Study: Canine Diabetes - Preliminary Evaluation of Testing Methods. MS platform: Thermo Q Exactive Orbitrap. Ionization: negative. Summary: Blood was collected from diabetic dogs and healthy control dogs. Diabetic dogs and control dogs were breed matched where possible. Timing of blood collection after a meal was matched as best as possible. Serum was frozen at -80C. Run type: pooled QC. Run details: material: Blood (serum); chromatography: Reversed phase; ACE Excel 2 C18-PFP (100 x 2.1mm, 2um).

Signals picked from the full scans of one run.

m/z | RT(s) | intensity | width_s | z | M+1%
246.8738 | 42 | 8.1e5 | 3 | - | -
222.0496 | 42 | 3.1e6 | 1 | - | -
118.9308 | 42 | 2.8e6 | 2 | - | -
120.9280 | 42 | 1.0e6 | 2 | - | -
191.9949 | 42 | 9.4e5 | 1 | - | -
213.0493 | 42 | 1.2e6 | 1 | - | -
179.0561 | 42 | 3.2e7 | 1 | 1 | 7
154.0622 | 42 | 3.0e7 | 1 | 1 | 7
225.0615 | 42 | 1.5e7 | 1 | 1 | 8
161.0455 | 42 | 5.3e6 | 1 | 1 | 6
89.0240 | 42 | 4.9e6 | 1 | - | -
119.0350 | 42 | 3.0e6 | 1 | - | -
143.0350 | 42 | 2.8e6 | 1 | - | -
113.0243 | 42 | 2.8e6 | 1 | - | -
101.0242 | 42 | 2.4e6 | 1 | - | -
104.0351 | 42 | 1.5e6 | 1 | - | -
181.0717 | 42 | 1.4e6 | 1 | - | -
168.0778 | 42 | 1.3e6 | 1 | - | -
186.0383 | 42 | 1.3e6 | 1 | - | -
71.0132 | 42 | 1.2e6 | 1 | - | -
131.0352 | 42 | 9.8e5 | 1 | - | -
118.0510 | 43 | 7.1e6 | 1 | 1 | 4
298.1142 | 43 | 1.2e6 | 1 | - | -
212.0209 | 43 | 1.2e6 | 2 | - | -
268.8008 | 43 | 9.7e6 | 3 | - | -
270.7979 | 43 | 6.3e6 | 3 | - | -
266.8038 | 43 | 5.9e6 | 3 | - | -
208.8453 | 43 | 5.1e6 | 3 | - | -
284.7748 | 43 | 4.5e6 | 3 | - | -
286.7720 | 43 | 3.2e6 | 3 | - | -
212.8395 | 43 | 2.9e6 | 3 | - | -
282.7777 | 43 | 2.5e6 | 3 | - | -
160.8420 | 43 | 2.3e6 | 2 | - | -
326.7593 | 43 | 2.2e6 | 1 | - | -
272.7950 | 43 | 1.9e6 | 3 | - | -
328.7566 | 43 | 1.8e6 | 1 | - | -
342.7333 | 43 | 1.5e6 | 1 | - | -
131.0462 | 43 | 1.5e6 | 2 | - | -
344.7305 | 43 | 1.4e6 | 1 | - | -
400.6920 | 43 | 1.1e6 | 1 | - | -
384.7182 | 43 | 1.0e6 | 1 | - | -
402.6890 | 43 | 1.0e6 | 1 | - | -
300.7487 | 43 | 1.0e6 | 3 | - | -
324.7623 | 43 | 9.8e5 | 1 | - | -
386.7150 | 43 | 9.7e5 | 1 | - | -
460.6482 | 43 | 9.1e5 | 1 | - | -
458.6509 | 43 | 8.2e5 | 1 | - | -
152.8837 | 43 | 1.4e7 | 3 | - | -
150.8866 | 43 | 1.2e7 | 3 | - | -
210.8424 | 43 | 6.4e6 | 3 | - | -
154.8807 | 43 | 4.3e6 | 3 | - | -
226.8162 | 43 | 2.3e6 | 3 | - | -
162.8392 | 43 | 2.1e6 | 2 | - | -
80.9163 | 43 | 1.8e6 | 2 | - | -
224.8191 | 43 | 1.8e6 | 3 | - | -
228.8133 | 43 | 1.3e6 | 3 | - | -
288.7691 | 43 | 1.2e6 | 3 | - | -
302.7458 | 43 | 7.8e5 | 3 | - | -
203.0206 | 43 | 5.6e6 | 1 | 1 | 5
166.8605 | 43 | 2.9e6 | 2 | - | -
168.8576 | 43 | 2.8e6 | 2 | - | -
262.9758 | 43 | 1.9e6 | 1 | - | -
239.9246 | 43 | 1.5e6 | 1 | - | -
146.9467 | 43 | 1.2e6 | 2 | - | -
241.9214 | 43 | 1.2e6 | 1 | - | -
318.9374 | 43 | 1.1e6 | 1 | - | -
170.8549 | 43 | 1.0e6 | 3 | - | -
320.9342 | 43 | 9.6e5 | 1 | - | -
297.8832 | 43 | 8.8e5 | 1 | - | -
299.8800 | 43 | 8.7e5 | 1 | - | -
124.0074 | 43 | 2.6e7 | 2 | 1 | 2
181.9660 | 43 | 8.6e6 | 1 | 1 | 3
108.9019 | 43 | 7.5e6 | 4 | - | -
110.8990 | 43 | 5.0e6 | 4 | - | -
325.1251 | 43 | 1.7e6 | 2 | 1 | 14
197.9398 | 43 | 9.9e5 | 1 | - | -
112.8962 | 43 | 9.8e5 | 4 | - | -
127.0514 | 43 | 9.1e5 | 2 | - | -
145.0619 | 43 | 4.7e7 | 2 | 1 | 6
217.0472 | 43 | 3.5e6 | 2 | - | -
213.0175 | 44 | 6.3e6 | 3 | - | -
181.0385 | 44 | 3.3e6 | 2 | 1 | 6
177.0405 | 44 | 2.8e6 | 3 | - | -
219.0452 | 44 | 1.6e6 | 2 | 1 | 9
221.0298 | 44 | 1.5e6 | 2 | 1 | 5
178.0484 | 44 | 1.5e6 | 3 | - | -
175.0248 | 44 | 1.4e6 | 3 | - | -
304.0705 | 44 | 7.9e5 | 2 | - | -
215.0328 | 44 | 4.2e8 | 3 | 1 | 7
193.0352 | 44 | 2.0e6 | 2 | - | -
132.0303 | 44 | 1.5e6 | 2 | - | -
223.0456 | 44 | 1.0e7 | 2 | 1 | 8
195.0509 | 44 | 3.8e6 | 3 | 1 | 8
159.0298 | 44 | 1.7e6 | 3 | - | -
197.0223 | 44 | 1.3e6 | 3 | - | -
165.0404 | 44 | 6.2e6 | 3 | 1 | 6
80.9744 | 45 | 1.9e7 | 4 | 1 | 1
367.1050 | 45 | 1.6e7 | 2 | 1 | 14
258.9820 | 45 | 6.3e6 | 2 | 1 | 7
366.1086 | 45 | 4.4e6 | 2 | - | -
